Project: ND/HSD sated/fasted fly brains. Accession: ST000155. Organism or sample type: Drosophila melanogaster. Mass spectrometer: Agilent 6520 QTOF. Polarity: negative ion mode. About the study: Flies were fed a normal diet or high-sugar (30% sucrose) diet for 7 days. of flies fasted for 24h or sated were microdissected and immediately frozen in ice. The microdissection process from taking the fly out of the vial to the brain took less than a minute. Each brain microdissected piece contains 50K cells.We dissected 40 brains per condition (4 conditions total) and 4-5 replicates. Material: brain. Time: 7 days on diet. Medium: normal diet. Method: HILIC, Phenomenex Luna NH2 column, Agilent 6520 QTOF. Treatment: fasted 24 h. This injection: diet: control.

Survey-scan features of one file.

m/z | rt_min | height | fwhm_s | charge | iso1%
178.086 | 2.46 | 1.9e3 | 31 | - | -
691.975 | 2.46 | 1.9e3 | 8 | - | -
261.060 | 2.46 | 1.1e3 | 16 | - | -
794.006 | 2.46 | 7.7e2 | 19 | - | -
285.047 | 2.46 | 6.7e2 | 9 | - | -
186.973 | 2.48 | 2.5e3 | 12 | - | -
940.004 | 2.48 | 9.6e2 | 13 | - | -
508.471 | 2.48 | 8.9e2 | 9 | - | -
324.227 | 2.48 | 8.5e2 | 18 | - | -
319.153 | 2.48 | 6.6e2 | 6 | - | -
276.230 | 2.49 | 1.5e3 | 8 | - | -
115.076 | 2.49 | 1.5e3 | 22 | - | -
328.248 | 2.49 | 1.5e3 | 14 | 1 | 31
156.945 | 2.49 | 1.3e3 | 9 | - | -
253.224 | 2.49 | 1.1e3 | 8 | - | -
827.983 | 2.49 | 8.5e2 | 17 | - | -
545.454 | 2.49 | 8.4e2 | 8 | - | -
232.925 | 2.51 | 1.4e3 | 11 | - | -
129.091 | 2.51 | 1.1e3 | 13 | - | -
208.073 | 2.51 | 9.7e2 | 9 | - | -
292.891 | 2.51 | 9.4e2 | 9 | - | -
840.564 | 2.51 | 8.0e2 | 7 | - | -
212.074 | 2.53 | 1.7e3 | 23 | - | -
199.156 | 2.53 | 1.6e3 | 11 | - | -
121.030 | 2.53 | 1.2e3 | 13 | - | -
258.921 | 2.53 | 1.1e3 | 9 | - | -
994.028 | 2.53 | 1.1e3 | 18 | - | -
211.133 | 2.53 | 1.0e3 | 10 | - | -
715.511 | 2.53 | 8.3e2 | 11 | - | -
355.262 | 2.53 | 6.7e2 | 5 | - | -
984.997 | 2.53 | 6.6e2 | 13 | - | -
482.328 | 2.54 | 1.6e3 | 8 | 1 | 39
161.030 | 2.54 | 9.5e2 | 9 | - | -
336.897 | 2.54 | 7.7e2 | 12 | - | -
159.083 | 2.58 | 1.9e3 | 12 | - | -
354.852 | 2.58 | 6.9e2 | 60 | - | -
727.992 | 2.59 | 1.9e3 | 12 | - | -
1031.976 | 2.59 | 1.6e3 | 8 | - | -
1042.040 | 2.59 | 1.2e3 | 8 | - | -
866.006 | 2.59 | 1.1e3 | 8 | 1 | 65
963.001 | 2.59 | 1.1e3 | 11 | - | -
1010.025 | 2.59 | 1.0e3 | 17 | - | -
725.514 | 2.59 | 1.0e3 | 5 | - | -
855.980 | 2.59 | 9.3e2 | 16 | - | -
807.991 | 2.59 | 8.6e2 | 23 | - | -
1008.029 | 2.59 | 7.2e2 | 17 | - | -
896.017 | 2.59 | 6.8e2 | 7 | - | -
822.579 | 2.61 | 1.7e3 | 8 | 1 | 40
766.523 | 2.61 | 1.5e3 | 11 | 1 | 41
183.149 | 2.61 | 1.2e3 | 12 | - | -
832.591 | 2.61 | 1.1e3 | 8 | - | -
700.501 | 2.61 | 1.0e3 | 8 | - | -
806.568 | 2.61 | 9.5e2 | 7 | - | -
723.493 | 2.61 | 8.9e2 | 8 | 1 | 64
796.550 | 2.61 | 8.7e2 | 6 | - | -
673.479 | 2.61 | 8.3e2 | 8 | - | -
317.218 | 2.61 | 7.7e2 | 10 | - | -
193.052 | 2.61 | 6.7e2 | 10 | - | -
782.558 | 2.61 | 6.7e2 | 6 | - | -
303.203 | 2.63 | 2.3e3 | 8 | - | -
838.558 | 2.63 | 2.1e3 | 9 | 1 | 48
697.480 | 2.63 | 1.7e3 | 9 | 1 | 58
764.534 | 2.63 | 1.5e3 | 8 | - | -
278.176 | 2.63 | 1.5e3 | 9 | - | -
812.544 | 2.63 | 1.2e3 | 16 | 1 | 58
695.463 | 2.63 | 1.0e3 | 7 | - | -
766.530 | 2.63 | 1.0e3 | 10 | 1 | 60
828.570 | 2.63 | 9.3e2 | 8 | 1 | 67
802.563 | 2.63 | 9.0e2 | 6 | 1 | 74
805.574 | 2.63 | 7.4e2 | 7 | - | -
762.532 | 2.63 | 7.4e2 | 6 | - | -
830.588 | 2.66 | 9.4e2 | 6 | - | -
151.039 | 2.66 | 8.7e2 | 11 | - | -
462.267 | 2.66 | 7.2e2 | 6 | - | -
409.234 | 2.68 | 2.5e3 | 7 | 1 | 24
590.311 | 2.68 | 2.3e3 | 6 | 1 | 39
616.324 | 2.68 | 2.2e3 | 7 | 1 | 37
506.321 | 2.68 | 1.7e3 | 6 | - | -
431.223 | 2.68 | 1.1e3 | 9 | - | -
455.216 | 2.68 | 1.0e3 | 8 | - | -
459.253 | 2.68 | 1.0e3 | 6 | - | -
550.311 | 2.68 | 1.0e3 | 7 | - | -
518.322 | 2.68 | 8.1e2 | 6 | - | -
852.539 | 2.68 | 7.9e2 | 10 | 1 | 45
692.294 | 2.68 | 6.7e2 | 5 | - | -
407.220 | 2.69 | 1.9e3 | 7 | - | -
526.313 | 2.69 | 1.8e3 | 5 | - | -
528.289 | 2.69 | 1.7e3 | 6 | - | -
480.308 | 2.69 | 1.7e3 | 5 | - | -
530.295 | 2.69 | 1.6e3 | 7 | 1 | 31
588.297 | 2.69 | 1.5e3 | 6 | - | -
478.292 | 2.69 | 1.3e3 | 6 | 1 | 42
457.234 | 2.69 | 9.5e2 | 7 | - | -
460.254 | 2.69 | 9.3e2 | 8 | - | -
121.029 | 2.69 | 8.4e2 | 11 | - | -
280.415 | 2.71 | 8.1e2 | 9 | - | -
388.813 | 2.71 | 6.6e2 | 8 | - | -
688.539 | 2.74 | 7.0e2 | 11 | - | -
193.065 | 2.76 | 8.2e2 | 7 | - | -
624.563 | 2.78 | 9.5e2 | 17 | - | -
